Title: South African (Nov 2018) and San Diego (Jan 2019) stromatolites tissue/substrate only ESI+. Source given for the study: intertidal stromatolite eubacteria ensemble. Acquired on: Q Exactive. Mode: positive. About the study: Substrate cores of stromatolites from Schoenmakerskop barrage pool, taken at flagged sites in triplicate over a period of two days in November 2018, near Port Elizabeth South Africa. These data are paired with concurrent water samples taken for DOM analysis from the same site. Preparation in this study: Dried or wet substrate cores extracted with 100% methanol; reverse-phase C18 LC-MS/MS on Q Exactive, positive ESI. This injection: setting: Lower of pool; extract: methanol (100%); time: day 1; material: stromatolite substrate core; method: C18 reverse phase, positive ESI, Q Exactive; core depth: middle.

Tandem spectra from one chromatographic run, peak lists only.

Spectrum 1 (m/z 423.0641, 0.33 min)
| m/z | rel. int. |
|---|---|
| 80.948 | 10 |
| 165.001 | 5 |
| 185.042 | 11 |
| 203.053 | 24 |
| 365.105 | 100 |

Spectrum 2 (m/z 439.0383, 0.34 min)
| m/z | rel. int. |
|---|---|
| 78.079 | 3 |
| 96.922 | 100 |
| 185.042 | 4 |
| 203.053 | 8 |
| 277.089 | 3 |
| 365.106 | 42 |
| 380.302 | 3 |
| 381.079 | 17 |

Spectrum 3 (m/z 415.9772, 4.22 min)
| m/z | rel. int. |
|---|---|
| 77.911 | 4 |
| 83.042 | 4 |
| 119.086 | 5 |
| 168.045 | 6 |
| 233.085 | 26 |
| 260.071 | 14 |
| 261.078 | 37 |
| 288.066 | 10 |
| 334.354 | 6 |
| 338.164 | 5 |
| 415.977 | 100 |

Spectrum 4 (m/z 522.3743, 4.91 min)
| m/z | rel. int. |
|---|---|
| 79.055 | 1 |
| 81.070 | 1 |
| 86.096 | 10 |
| 93.070 | 1 |
| 100.112 | 3 |
| 104.107 | 2 |
| 105.070 | 2 |
| 125.000 | 5 |
| 144.102 | 4 |
| 162.112 | 1 |
| 184.073 | 100 |
| 236.149 | 22 |
| 504.368 | 4 |
| 522.379 | 86 |

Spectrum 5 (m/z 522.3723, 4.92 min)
| m/z | rel. int. |
|---|---|
| 81.070 | 1 |
| 86.096 | 11 |
| 91.054 | 1 |
| 93.070 | 1 |
| 100.112 | 2 |
| 104.107 | 1 |
| 125.000 | 6 |
| 144.102 | 5 |
| 162.112 | 2 |
| 184.073 | 100 |
| 236.149 | 40 |
| 435.297 | 3 |
| 504.368 | 9 |
| 522.378 | 60 |

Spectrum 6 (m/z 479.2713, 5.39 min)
| m/z | rel. int. |
|---|---|
| 97.028 | 100 |
| 104.929 | 2 |
| 104.968 | 4 |
| 114.981 | 2 |
| 122.978 | 4 |
| 164.989 | 6 |
| 195.000 | 25 |
| 237.010 | 15 |
| 309.172 | 3 |
| 479.271 | 80 |

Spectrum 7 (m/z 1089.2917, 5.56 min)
| m/z | rel. int. |
|---|---|
| 86.106 | 1 |
| 138.938 | 1 |
| 175.078 | 1 |
| 423.230 | 1 |
| 442.135 | 1 |
| 488.151 | 5 |
| 489.159 | 14 |
| 515.139 | 2 |
| 516.149 | 3 |
| 517.154 | 9 |
| 528.146 | 10 |
| 544.144 | 11 |
| 545.149 | 100 |
| 990.226 | 2 |

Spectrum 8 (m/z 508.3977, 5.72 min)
| m/z | rel. int. |
|---|---|
| 306.764 | 1 |
| 405.334 | 31 |
| 421.329 | 100 |
| 449.323 | 1 |
| 508.397 | 39 |

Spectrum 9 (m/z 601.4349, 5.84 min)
| m/z | rel. int. |
|---|---|
| 242.735 | 6 |
| 311.188 | 9 |
| 325.206 | 16 |
| 327.220 | 26 |
| 339.220 | 20 |
| 341.235 | 10 |
| 393.268 | 8 |
| 506.778 | 6 |
| 520.491 | 7 |
| 535.401 | 8 |
| 537.416 | 10 |
| 553.413 | 24 |
| 555.430 | 100 |
| 601.442 | 15 |

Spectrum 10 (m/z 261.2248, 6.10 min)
| m/z | rel. int. |
|---|---|
| 85.078 | 2 |
| 85.101 | 31 |
| 207.095 | 2 |
| 261.225 | 100 |

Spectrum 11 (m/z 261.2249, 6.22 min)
| m/z | rel. int. |
|---|---|
| 84.092 | 2 |
| 85.101 | 23 |
| 126.113 | 2 |
| 163.905 | 2 |
| 261.225 | 100 |

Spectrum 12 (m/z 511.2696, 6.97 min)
| m/z | rel. int. |
|---|---|
| 243.177 | 2 |
| 411.256 | 12 |
| 437.233 | 4 |
| 438.240 | 4 |
| 449.234 | 3 |
| 465.263 | 3 |
| 483.277 | 10 |
| 511.270 | 100 |

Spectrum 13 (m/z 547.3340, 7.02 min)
| m/z | rel. int. |
|---|---|
| 80.110 | 1 |
| 83.049 | 2 |
| 101.939 | 2 |
| 101.958 | 1 |
| 102.026 | 2 |
| 111.044 | 97 |
| 195.000 | 33 |
| 235.986 | 2 |
| 251.026 | 19 |
| 269.037 | 100 |
| 347.261 | 2 |
| 419.245 | 2 |
| 547.333 | 3 |

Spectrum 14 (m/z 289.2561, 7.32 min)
| m/z | rel. int. |
|---|---|
| 85.101 | 22 |
| 90.977 | 15 |
| 92.992 | 1 |
| 211.966 | 1 |
| 220.935 | 5 |
| 289.256 | 100 |

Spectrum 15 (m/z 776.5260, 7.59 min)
| m/z | rel. int. |
|---|---|
| 85.028 | 3 |
| 86.096 | 1 |
| 113.060 | 4 |
| 140.068 | 2 |
| 142.123 | 3 |
| 184.073 | 2 |
| 349.199 | 25 |
| 392.316 | 2 |
| 405.225 | 1 |
| 461.250 | 11 |
| 689.460 | 100 |
| 702.492 | 7 |
| 717.456 | 3 |
| 776.525 | 18 |

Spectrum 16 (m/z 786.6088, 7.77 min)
| m/z | rel. int. |
|---|---|
| 86.096 | 11 |
| 125.000 | 5 |
| 168.944 | 2 |
| 184.073 | 100 |
| 236.149 | 3 |
| 379.677 | 2 |
| 399.420 | 2 |
| 612.121 | 2 |
| 699.559 | 12 |

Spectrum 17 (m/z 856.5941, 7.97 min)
| m/z | rel. int. |
|---|---|
| 81.077 | 5 |
| 137.060 | 9 |
| 144.102 | 15 |
| 197.252 | 5 |
| 236.149 | 100 |
| 494.306 | 6 |
| 512.319 | 24 |
| 530.385 | 14 |
| 548.392 | 21 |
| 604.595 | 5 |
| 610.872 | 5 |
| 651.223 | 5 |
| 824.566 | 55 |
| 856.596 | 66 |

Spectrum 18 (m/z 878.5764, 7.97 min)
| m/z | rel. int. |
|---|---|
| 76.006 | 5 |
| 169.896 | 5 |
| 349.199 | 50 |
| 417.321 | 5 |
| 461.250 | 14 |
| 511.155 | 5 |
| 791.508 | 100 |
| 804.538 | 7 |
| 878.569 | 15 |

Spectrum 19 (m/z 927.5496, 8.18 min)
| m/z | rel. int. |
|---|---|
| 119.852 | 2 |
| 347.263 | 2 |
| 571.219 | 100 |
| 578.474 | 3 |
| 589.226 | 13 |
| 589.908 | 3 |
| 592.317 | 3 |
| 612.237 | 3 |
| 631.242 | 11 |
| 649.252 | 7 |
| 749.456 | 3 |

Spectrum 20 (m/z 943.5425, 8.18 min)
| m/z | rel. int. |
|---|---|
| 342.115 | 3 |
| 417.063 | 3 |
| 499.199 | 41 |
| 571.218 | 11 |
| 600.224 | 5 |
| 632.248 | 100 |
| 639.583 | 3 |
| 785.995 | 4 |

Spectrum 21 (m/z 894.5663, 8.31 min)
| m/z | rel. int. |
|---|---|
| 79.958 | 5 |
| 81.070 | 10 |
| 178.953 | 5 |
| 244.227 | 11 |
| 266.285 | 21 |
| 284.295 | 20 |
| 347.784 | 5 |
| 492.477 | 7 |
| 510.487 | 76 |
| 528.497 | 33 |
| 539.242 | 74 |
| 540.245 | 100 |
| 616.256 | 7 |
| 894.554 | 9 |

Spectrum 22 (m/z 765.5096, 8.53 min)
| m/z | rel. int. |
|---|---|
| 85.028 | 4 |
| 97.028 | 6 |
| 136.887 | 5 |
| 151.876 | 4 |
| 158.016 | 5 |
| 236.149 | 26 |
| 237.153 | 8 |
| 241.226 | 4 |
| 358.320 | 6 |
| 469.278 | 31 |
| 500.394 | 7 |
| 501.398 | 12 |
| 537.303 | 8 |
| 765.509 | 100 |

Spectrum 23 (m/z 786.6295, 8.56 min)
| m/z | rel. int. |
|---|---|
| 86.097 | 9 |
| 91.054 | 3 |
| 105.070 | 3 |
| 121.101 | 3 |
| 124.999 | 3 |
| 131.085 | 3 |
| 184.073 | 100 |
| 236.149 | 6 |
| 305.212 | 3 |
| 434.880 | 3 |
| 699.561 | 20 |
| 712.589 | 4 |
| 786.622 | 16 |

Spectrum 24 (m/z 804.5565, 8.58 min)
| m/z | rel. int. |
|---|---|
| 85.028 | 2 |
| 113.060 | 4 |
| 130.960 | 2 |
| 149.022 | 2 |
| 186.983 | 2 |
| 236.150 | 3 |
| 349.198 | 35 |
| 461.251 | 10 |
| 701.492 | 3 |
| 717.491 | 100 |
| 730.521 | 5 |
| 786.583 | 3 |
| 804.555 | 19 |

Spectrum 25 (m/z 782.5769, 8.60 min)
| m/z | rel. int. |
|---|---|
| 137.060 | 4 |
| 144.102 | 17 |
| 162.112 | 3 |
| 184.074 | 3 |
| 236.149 | 100 |
| 369.298 | 2 |
| 412.380 | 3 |
| 456.369 | 22 |
| 474.379 | 49 |
| 494.308 | 4 |
| 512.322 | 18 |
| 544.344 | 2 |
| 750.551 | 66 |
| 782.576 | 92 |

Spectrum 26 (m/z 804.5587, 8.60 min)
| m/z | rel. int. |
|---|---|
| 85.029 | 2 |
| 86.097 | 2 |
| 113.060 | 4 |
| 142.123 | 3 |
| 236.149 | 1 |
| 349.199 | 23 |
| 393.298 | 1 |
| 420.343 | 2 |
| 461.251 | 11 |
| 717.491 | 100 |
| 730.521 | 6 |
| 745.484 | 1 |
| 804.557 | 19 |

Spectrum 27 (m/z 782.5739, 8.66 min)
| m/z | rel. int. |
|---|---|
| 144.102 | 18 |
| 162.113 | 8 |
| 184.074 | 4 |
| 236.149 | 92 |
| 251.743 | 3 |
| 456.371 | 27 |
| 474.379 | 47 |
| 494.310 | 9 |
| 512.322 | 14 |
| 544.340 | 4 |
| 635.231 | 4 |
| 750.551 | 62 |
| 782.574 | 100 |

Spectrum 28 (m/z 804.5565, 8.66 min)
| m/z | rel. int. |
|---|---|
| 236.148 | 5 |
| 349.199 | 25 |
| 461.251 | 13 |
| 470.228 | 4 |
| 487.851 | 3 |
| 717.491 | 100 |
| 730.523 | 6 |
| 731.517 | 5 |
| 804.548 | 21 |

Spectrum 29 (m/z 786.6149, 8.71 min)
| m/z | rel. int. |
|---|---|
| 86.096 | 10 |
| 95.086 | 2 |
| 125.000 | 4 |
| 184.073 | 100 |
| 236.149 | 4 |
| 656.139 | 2 |
| 699.554 | 21 |
| 712.584 | 4 |
| 781.150 | 3 |
| 786.620 | 19 |

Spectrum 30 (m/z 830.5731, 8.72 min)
| m/z | rel. int. |
|---|---|
| 86.096 | 6 |
| 126.132 | 3 |
| 137.157 | 4 |
| 139.875 | 4 |
| 142.123 | 6 |
| 184.074 | 16 |
| 349.199 | 29 |
| 390.771 | 4 |
| 461.250 | 16 |
| 646.924 | 4 |
| 704.751 | 5 |
| 743.507 | 100 |
| 756.536 | 8 |
| 830.576 | 24 |
